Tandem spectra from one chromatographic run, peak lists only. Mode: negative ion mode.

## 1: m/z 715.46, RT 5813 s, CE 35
#m/e,RA
275.34,16
293.33,42
311.40,15
329.17,16
341.82,11
359.06,10
367.04,7
377.49,9
587.93,7
645.58,11
648.41,15
649.37,7
664.39,10
672.38,10
677.35,7
679.15,8
697.57,100
698.57,16

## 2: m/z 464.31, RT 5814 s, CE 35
#m/e,RA
403.35,100
404.35,27

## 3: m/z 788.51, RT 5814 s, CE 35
#m/e,RA
279.29,100
329.24,36
456.18,7
457.25,14
458.22,20
465.32,3
508.33,6
526.26,19
750.67,5

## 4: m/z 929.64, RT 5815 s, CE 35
#m/e,RA
380.04,7
403.42,5
464.41,100
470.29,7
477.38,6
507.44,18
561.44,28
599.80,5
617.39,27
647.52,9
669.30,7
687.62,7
833.45,19
837.56,30
849.46,20
866.34,79
870.48,51
911.64,19

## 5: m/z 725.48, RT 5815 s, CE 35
#m/e,RA
255.25,4
293.30,46
294.24,23
327.38,3
329.73,5
330.35,7
359.50,8
367.17,21
368.14,4
457.13,4
535.57,4
588.42,3
606.57,12
636.24,5
651.59,3
679.19,78
680.31,100
691.13,7

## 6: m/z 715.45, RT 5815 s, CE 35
#m/e,RA
293.21,21
294.38,13
295.33,7
416.02,10
418.35,9
432.04,8
433.47,9
464.36,7
467.40,8
486.72,7
587.27,10
588.22,9
636.23,19
652.38,10
670.73,10
679.45,9
697.68,100
698.55,53

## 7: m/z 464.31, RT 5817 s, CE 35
#m/e,RA
140.06,3
403.39,100
404.39,52

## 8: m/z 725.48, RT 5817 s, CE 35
#m/e,RA
293.23,52
295.27,4
311.41,3
329.45,11
367.22,15
587.50,3
605.43,3
679.36,100
689.40,4
707.14,6
708.19,3

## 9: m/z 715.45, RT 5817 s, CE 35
#m/e,RA
231.29,29
293.26,44
326.26,44
329.39,100
377.15,64
428.83,36
448.17,45
464.43,44
494.24,44
537.73,50
647.13,38
649.73,57
672.82,55
680.43,53
695.17,37
696.79,38
697.57,96
699.29,30

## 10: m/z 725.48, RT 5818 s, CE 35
#m/e,RA
293.29,31
294.29,14
329.40,10
367.27,16
368.36,5
369.23,7
413.29,5
431.23,5
464.79,7
571.54,7
588.02,5
588.65,5
605.37,6
609.15,5
628.31,5
641.51,11
679.27,100
680.42,97

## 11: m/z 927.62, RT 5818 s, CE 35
#m/e,RA
262.25,15
345.46,19
461.59,14
462.39,7
583.05,74
744.78,12
764.41,13
765.71,60
807.41,8
847.70,33
852.21,11
856.59,10
868.32,100
868.93,7
891.21,25
892.18,6
909.59,27

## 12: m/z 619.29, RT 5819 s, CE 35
#m/e,RA
223.06,4
241.11,22
259.29,10
303.32,100
304.27,21
315.10,47
316.04,4
439.22,55
440.29,12

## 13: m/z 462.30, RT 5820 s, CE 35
#m/e,RA
139.99,8
195.98,100
265.36,24
401.32,97
419.44,3
445.52,5
447.38,6

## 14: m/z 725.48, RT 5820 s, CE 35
#m/e,RA
293.33,38
311.31,6
329.32,6
367.29,7
587.27,4
679.37,100

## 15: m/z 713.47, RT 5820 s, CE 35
#m/e,RA
281.40,23
293.34,10
417.27,3
431.42,9
432.69,4
459.34,6
464.31,6
585.55,6
647.41,7
667.27,3
695.55,100

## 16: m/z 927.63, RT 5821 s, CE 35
#m/e,RA
329.42,39
343.12,8
462.26,51
542.23,6
555.10,6
701.37,18
733.58,17
765.71,36
775.93,15
788.66,9
837.73,24
843.65,22
859.22,14
867.52,8
868.69,100
881.41,10
890.86,28
909.21,31

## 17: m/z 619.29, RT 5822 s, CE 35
#m/e,RA
223.09,4
240.96,18
259.20,15
303.28,100
315.11,39
333.23,4
439.31,56

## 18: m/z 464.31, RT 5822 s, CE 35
#m/e,RA
403.34,100

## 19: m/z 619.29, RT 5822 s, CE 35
#m/e,RA
222.93,4
241.03,31
259.29,10
260.31,4
303.28,100
304.26,17
315.10,48
316.15,4
333.19,3
439.25,58
440.29,11

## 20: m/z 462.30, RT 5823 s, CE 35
#m/e,RA
140.01,8
196.00,99
265.29,30
401.42,100
445.24,4
447.40,6

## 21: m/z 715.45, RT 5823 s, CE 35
#m/e,RA
281.36,17
293.29,18
295.20,14
297.18,10
311.35,6
313.71,7
329.35,6
402.26,8
418.38,7
432.35,9
602.48,7
635.77,6
642.31,9
648.46,13
665.25,10
669.27,21
696.56,100
697.55,39

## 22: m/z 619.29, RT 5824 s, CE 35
#m/e,RA
241.07,25
259.29,9
303.32,100
315.10,39
439.30,46

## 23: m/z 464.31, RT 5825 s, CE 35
#m/e,RA
403.29,100
421.39,3

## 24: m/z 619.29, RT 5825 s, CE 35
#m/e,RA
223.02,3
241.09,25
259.27,10
303.26,100
304.37,20
315.10,40
316.13,4
439.29,50
440.23,11

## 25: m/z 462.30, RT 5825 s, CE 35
#m/e,RA
140.00,6
196.02,100
265.23,28
401.30,90
419.47,4
445.38,5
447.36,8

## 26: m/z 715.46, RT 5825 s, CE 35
#m/e,RA
261.90,13
281.32,47
282.23,48
293.26,43
294.17,11
311.42,11
322.48,11
341.93,9
370.20,12
387.46,13
433.52,10
467.45,10
511.88,19
669.34,15
672.10,12
679.08,38
696.64,100
697.76,85

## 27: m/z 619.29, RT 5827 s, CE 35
#m/e,RA
223.01,4
241.12,21
259.23,10
303.36,100
315.10,46
333.18,4
439.23,45

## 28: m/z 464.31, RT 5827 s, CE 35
#m/e,RA
403.34,100
404.45,4

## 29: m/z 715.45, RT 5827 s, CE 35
#m/e,RA
281.40,40
282.43,15
293.50,39
294.42,20
295.22,25
329.30,28
382.91,17
432.41,21
433.40,15
602.81,14
623.23,13
648.36,27
669.32,18
671.45,19
672.99,12
696.62,100
697.58,50
699.40,12

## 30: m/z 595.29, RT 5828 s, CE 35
#m/e,RA
223.09,10
241.15,44
279.35,100
315.10,45
415.33,43
495.51,3
549.36,8
558.34,3
577.28,7

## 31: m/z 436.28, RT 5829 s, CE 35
#m/e,RA
139.88,5
152.96,4
196.00,100
239.31,12
375.21,9
393.45,8
417.36,5
418.40,3

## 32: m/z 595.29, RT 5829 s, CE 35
#m/e,RA
241.04,31
279.33,100
315.11,24
415.38,44
521.38,5
531.28,5
549.37,4
558.85,3
577.28,7

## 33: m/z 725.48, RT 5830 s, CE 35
#m/e,RA
293.31,32
295.10,6
329.19,3
367.22,22
455.16,3
587.43,6
609.88,4
679.27,100
707.09,7

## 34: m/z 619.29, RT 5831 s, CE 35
#m/e,RA
223.18,5
240.97,29
241.99,11
243.02,4
259.34,9
260.35,6
303.35,51
304.29,100
305.28,11
315.09,43
316.08,24
317.22,4
333.26,4
439.21,20
440.26,58
441.29,9

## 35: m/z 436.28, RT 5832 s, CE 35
#m/e,RA
152.94,6
195.99,100
239.21,12
375.38,4
393.30,7
417.47,6

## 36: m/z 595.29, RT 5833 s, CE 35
#m/e,RA
241.05,31
279.39,100
315.15,23
415.35,38
531.17,4
548.60,3

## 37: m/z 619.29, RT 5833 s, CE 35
#m/e,RA
223.02,6
223.96,3
240.99,46
242.10,9
259.24,5
260.30,12
303.24,52
304.31,100
305.37,19
315.09,48
316.14,23
317.11,5
333.14,6
439.30,25
440.26,56
441.31,11

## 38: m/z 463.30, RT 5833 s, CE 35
#m/e,RA
140.10,4
196.01,24
265.38,6
401.29,19
402.41,13
403.37,100
445.51,5

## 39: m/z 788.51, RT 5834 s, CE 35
#m/e,RA
279.28,100
329.39,36
456.41,14
457.29,10
458.21,11
465.41,7
508.32,12
526.44,25

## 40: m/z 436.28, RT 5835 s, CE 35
#m/e,RA
140.01,5
196.01,100
239.25,14
375.39,6
393.52,8

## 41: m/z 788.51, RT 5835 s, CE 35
#m/e,RA
279.27,100
280.31,26
329.35,31
330.45,5
456.32,4
458.15,11
508.26,12
509.31,3
526.37,24
527.23,5
753.67,6

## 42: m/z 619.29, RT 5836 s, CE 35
#m/e,RA
222.92,4
241.04,39
242.03,10
242.94,5
259.46,6
260.27,6
303.34,46
304.29,100
305.33,9
315.17,38
316.14,18
439.40,17
440.28,45
441.24,8
458.49,3

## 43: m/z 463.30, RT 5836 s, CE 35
#m/e,RA
140.06,8
196.01,76
197.02,5
265.36,14
266.40,3
401.34,47
402.47,26
403.41,100
419.38,4
445.48,3
447.43,5

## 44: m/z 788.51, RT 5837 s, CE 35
#m/e,RA
279.28,100
329.36,35
456.20,12
457.29,14
458.19,12
465.44,5
508.40,8
526.39,25

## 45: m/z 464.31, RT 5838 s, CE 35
#m/e,RA
403.37,100
404.36,29
421.37,3

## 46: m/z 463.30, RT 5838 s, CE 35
#m/e,RA
139.96,4
195.97,33
197.06,4
265.33,6
266.26,4
401.31,22
402.29,12
403.35,100
445.33,5
447.43,4

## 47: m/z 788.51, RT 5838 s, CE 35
#m/e,RA
279.26,100
280.28,13
329.28,35
330.27,6
457.33,4
458.26,4
465.35,4
508.40,11
526.39,18
527.37,4

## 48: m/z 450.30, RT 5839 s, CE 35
#m/e,RA
139.89,8
196.07,100
209.89,4
253.35,37
297.32,3
388.16,4
389.31,96
406.75,6
407.47,6
412.26,8
431.37,5

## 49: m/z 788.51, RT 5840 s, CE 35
#m/e,RA
279.31,100
329.28,29
456.29,11
457.24,11
458.32,9
508.37,10
526.44,25

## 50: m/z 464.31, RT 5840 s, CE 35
#m/e,RA
403.33,100
404.37,42

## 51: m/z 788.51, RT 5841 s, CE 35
#m/e,RA
279.25,100
280.34,18
329.34,31
330.31,6
457.32,4
458.28,4
508.34,8
509.55,4
526.43,23
527.30,5

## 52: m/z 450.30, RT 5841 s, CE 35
#m/e,RA
139.81,3
196.00,100
253.24,39
389.30,80
390.21,4
405.40,12
406.31,4
407.36,3

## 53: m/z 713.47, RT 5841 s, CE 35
#m/e,RA
280.29,5
281.25,23
293.42,4
295.32,15
313.25,5
357.32,4
365.45,4
383.37,5
415.42,6
416.56,7
431.33,19
432.23,4
449.35,10
538.33,4
647.37,15
655.11,8
675.47,5
695.50,100

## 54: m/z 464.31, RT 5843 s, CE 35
#m/e,RA
403.36,100
404.34,35

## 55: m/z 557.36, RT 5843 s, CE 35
#m/e,RA
164.11,3
241.09,12
257.17,11
275.14,4
392.39,14
539.42,100

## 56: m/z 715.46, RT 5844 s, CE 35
#m/e,RA
277.16,11
283.34,10
293.71,15
294.39,11
295.32,11
311.38,11
312.30,14
329.38,25
366.30,19
432.98,16
434.71,12
600.61,11
626.38,11
662.57,19
677.39,38
689.56,11
697.47,100
698.71,43

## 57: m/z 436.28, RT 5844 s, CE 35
#m/e,RA
139.94,4
152.98,3
196.03,100
196.92,6
239.37,12
375.29,3
393.43,8

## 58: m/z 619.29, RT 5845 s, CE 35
#m/e,RA
223.07,5
241.00,31
259.27,12
260.34,4
303.26,100
304.37,19
315.06,53
316.08,3
439.28,59
440.36,11

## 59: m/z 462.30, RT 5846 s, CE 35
#m/e,RA
140.02,4
196.04,86
265.35,24
401.31,100
419.36,4
445.54,5
447.39,8

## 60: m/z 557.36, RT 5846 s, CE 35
#m/e,RA
241.10,10
257.17,16
275.14,5
315.13,4
392.33,11
513.40,4
539.39,100

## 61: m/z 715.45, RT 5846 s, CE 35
#m/e,RA
255.23,43
281.42,47
293.34,70
294.08,26
311.40,19
329.81,76
357.55,25
403.44,18
432.39,23
433.44,25
445.05,19
462.52,72
465.30,22
647.94,21
658.73,19
669.80,30
697.49,100
698.67,38

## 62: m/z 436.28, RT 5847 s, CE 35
#m/e,RA
139.89,3
195.98,100
197.06,5
239.29,9
393.26,8

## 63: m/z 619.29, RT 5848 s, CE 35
#m/e,RA
223.12,4
241.00,26
259.24,10
303.26,100
315.16,32
333.19,3
439.23,50
457.27,3

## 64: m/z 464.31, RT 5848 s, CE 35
#m/e,RA
403.33,100
404.35,4
421.48,3

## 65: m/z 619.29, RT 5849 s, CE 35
#m/e,RA
223.00,5
241.06,29
259.31,9
303.27,100
304.37,21
315.06,39
316.10,3
439.28,48
440.28,9

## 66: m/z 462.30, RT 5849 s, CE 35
#m/e,RA
139.89,7
196.02,100
265.30,27
401.39,96
419.41,4
447.33,10

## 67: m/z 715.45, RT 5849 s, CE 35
#m/e,RA
211.05,10
281.40,17
282.35,18
309.37,9
329.18,34
383.64,20
431.48,9
433.57,22
447.52,14
464.54,26
641.60,16
647.56,36
648.33,26
661.38,11
669.20,31
696.61,100
697.61,47
699.16,29

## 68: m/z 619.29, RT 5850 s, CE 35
#m/e,RA
205.22,3
223.08,3
241.09,23
259.26,9
303.28,100
315.19,39
333.22,3
439.26,43

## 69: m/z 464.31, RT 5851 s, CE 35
#m/e,RA
403.34,100
404.31,4
421.33,3

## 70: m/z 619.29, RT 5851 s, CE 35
#m/e,RA
223.08,3
241.08,28
259.31,9
303.25,100
304.34,20
315.07,49
316.20,4
439.26,50
440.39,10

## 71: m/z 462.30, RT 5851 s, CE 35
#m/e,RA
140.04,9
195.99,100
265.34,28
401.37,92
419.46,4
445.39,4
447.35,10

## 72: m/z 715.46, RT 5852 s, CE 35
#m/e,RA
281.42,35
282.18,34
293.32,38
295.64,18
329.37,16
351.24,11
403.43,27
431.27,16
478.48,11
631.62,11
648.12,39
669.26,38
677.25,20
678.55,14
679.34,39
687.18,15
696.64,100
697.62,29

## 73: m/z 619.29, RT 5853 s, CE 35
#m/e,RA
223.05,4
241.05,27
259.25,11
303.30,100
315.15,42
333.07,3
439.32,45

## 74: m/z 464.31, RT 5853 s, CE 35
#m/e,RA
196.01,3
402.49,4
403.39,100
404.41,3
421.31,3

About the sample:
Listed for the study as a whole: food metagenome, blank sample
Instrument: LTQ-FT (Thermo Fisher Scientific)
Run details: organism: food metagenome; food: Pork hum
Title: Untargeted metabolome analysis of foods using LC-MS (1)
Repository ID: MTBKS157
